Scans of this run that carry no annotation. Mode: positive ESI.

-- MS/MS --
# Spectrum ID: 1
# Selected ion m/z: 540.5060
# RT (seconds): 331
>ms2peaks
* 59.063 / 0.307
* 59.079 / 0.046
* 88.113 / 0.038
* 191.098 / 0.083
* 264.275 / 0.130
* 372.972 / 0.348
* 464.462 / 0.129
* 540.513 / 1.000

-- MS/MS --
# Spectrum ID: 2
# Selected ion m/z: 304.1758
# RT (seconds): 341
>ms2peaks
* 69.035 / 0.176
* 88.115 / 0.073
* 113.060 / 1.000
* 183.930 / 0.047
* 184.007 / 0.047
* 184.038 / 0.047
* 199.903 / 0.159
* 243.916 / 0.041
* 243.966 / 0.041
* 244.011 / 0.108
* 262.979 / 0.091
* 263.006 / 0.042
* 269.206 / 0.043
* 287.143 / 0.272
* 287.164 / 0.044
* 304.175 / 0.461

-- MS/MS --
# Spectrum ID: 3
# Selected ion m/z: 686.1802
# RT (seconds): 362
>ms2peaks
* 207.033 / 0.069
* 223.063 / 0.134
* 266.999 / 0.109
* 281.051 / 0.301
* 297.083 / 0.114
* 341.018 / 0.051
* 355.070 / 0.865
* 371.100 / 0.555
* 373.081 / 0.044
* 429.090 / 0.166
* 686.182 / 1.000

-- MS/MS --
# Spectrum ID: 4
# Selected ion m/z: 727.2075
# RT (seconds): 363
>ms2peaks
* 59.064 / 0.126
* 74.098 / 0.008
* 119.083 / 0.021
* 120.085 / 0.011
* 498.823 / 0.029
* 500.864 / 0.029
* 543.464 / 0.030
* 544.523 / 0.011
* 602.777 / 0.024
* 668.488 / 0.083
* 681.471 / 0.025
* 682.482 / 0.143
* 727.204 / 1.000

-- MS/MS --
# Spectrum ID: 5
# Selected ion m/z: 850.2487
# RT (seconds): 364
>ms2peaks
* 223.064 / 0.044
* 266.998 / 0.067
* 281.051 / 0.130
* 297.083 / 0.043
* 341.019 / 0.145
* 355.070 / 0.520
* 371.102 / 0.377
* 415.038 / 0.022
* 429.089 / 0.203
* 445.121 / 0.231
* 503.107 / 0.070
* 519.140 / 0.041
* 577.127 / 0.032
* 815.213 / 0.174
* 850.251 / 1.000

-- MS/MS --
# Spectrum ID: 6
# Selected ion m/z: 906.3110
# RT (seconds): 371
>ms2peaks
* 74.098 / 0.101
* 355.072 / 0.018
* 429.104 / 0.020
* 429.119 / 0.015
* 451.208 / 0.036
* 579.544 / 0.018
* 629.545 / 0.043
* 629.566 / 0.065
* 721.465 / 0.063
* 721.481 / 0.023
* 781.134 / 0.034
* 786.524 / 0.062
* 808.506 / 0.237
* 808.533 / 0.049
* 819.469 / 0.021
* 841.119 / 0.053
* 846.237 / 0.021
* 846.419 / 0.014
* 846.440 / 0.021
* 846.467 / 0.021
* 906.312 / 1.000

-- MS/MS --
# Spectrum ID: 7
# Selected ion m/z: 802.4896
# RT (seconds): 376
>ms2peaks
* 184.071 / 0.038
* 445.211 / 0.260
* 474.991 / 0.031
* 532.235 / 0.471
* 563.084 / 0.045
* 715.455 / 0.709
* 749.455 / 0.064
* 802.502 / 1.000

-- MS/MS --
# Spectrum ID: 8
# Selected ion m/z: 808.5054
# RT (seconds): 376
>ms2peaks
* 184.075 / 0.390
* 185.074 / 0.031
* 341.116 / 0.031
* 451.219 / 0.084
* 537.350 / 0.134
* 579.520 / 0.027
* 580.528 / 0.041
* 580.555 / 0.041
* 678.477 / 0.059
* 683.298 / 0.059
* 697.300 / 0.059
* 697.351 / 0.045
* 721.448 / 0.125
* 721.479 / 0.204
* 721.509 / 0.030
* 808.512 / 1.000

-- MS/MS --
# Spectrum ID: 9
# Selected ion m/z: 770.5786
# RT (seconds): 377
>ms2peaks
* 579.536 / 0.159
* 580.539 / 0.208
* 581.542 / 1.000
* 753.555 / 0.096
* 770.581 / 0.114

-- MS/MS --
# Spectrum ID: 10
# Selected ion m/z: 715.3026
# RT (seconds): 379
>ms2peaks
* 184.064 / 1.000

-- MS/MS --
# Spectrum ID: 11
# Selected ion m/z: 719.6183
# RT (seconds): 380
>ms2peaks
* 184.074 / 1.000
* 185.077 / 0.324
* 186.078 / 0.130
* 701.587 / 0.044

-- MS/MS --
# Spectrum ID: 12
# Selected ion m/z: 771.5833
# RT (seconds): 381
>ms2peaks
* 579.533 / 0.075
* 580.539 / 0.327
* 581.539 / 0.262
* 582.546 / 1.000
* 728.010 / 0.044
* 754.563 / 0.104
* 771.574 / 0.386

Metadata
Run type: standard
Material: lipid standards
Method: positive mode
Data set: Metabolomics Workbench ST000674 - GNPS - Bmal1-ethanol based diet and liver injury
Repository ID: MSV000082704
